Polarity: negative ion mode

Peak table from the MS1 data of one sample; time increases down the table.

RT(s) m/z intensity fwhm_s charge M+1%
18 103.922 1.1e1 7 - -
18 207.916 5.1e0 3 - -
20 116.928 1.8e1 5 - -
20 174.875 1.1e1 2 - -
20 176.831 2.0e0 4 - -
21 160.889 8.1e0 7 - -
21 145.926 7.1e0 3 - -
21 112.985 3.0e0 3 - -
22 218.867 1.0e1 3 - -
22 100.949 4.1e0 2 - -
22 177.902 2.0e0 5 - -
23 146.933 1.4e1 6 - -
23 103.918 1.1e1 6 - -
23 207.916 5.1e0 4 - -
23 180.979 3.0e0 4 - -
24 334.770 2.0e0 3 - -
24 183.012 1.2e1 3 - -
25 178.977 1.3e1 3 - -
27 116.929 2.1e1 5 - -
27 118.991 1.5e1 3 - -
27 173.869 1.1e1 6 - -
27 134.868 4.1e0 3 - -
28 156.892 6.1e0 4 - -
28 180.967 3.0e0 3 - -
29 150.922 5.1e0 7 - -
29 161.896 4.1e0 3 - -
29 275.035 4.1e0 4 - -
30 102.947 2.7e1 20 - -
30 103.919 1.0e1 4 - -
30 159.884 4.1e0 4 - -
31 178.983 1.2e1 5 - -
31 128.925 5.1e0 4 - -
31 459.762 2.0e0 6 - -
31 183.010 1.4e1 7 - -
31 134.987 1.3e1 16 - -
32 263.861 9.1e0 5 - -
32 180.897 7.1e0 6 - -
33 217.853 9.1e0 4 - -
33 180.840 2.7e0 5 - -
33 100.902 2.0e0 5 - -
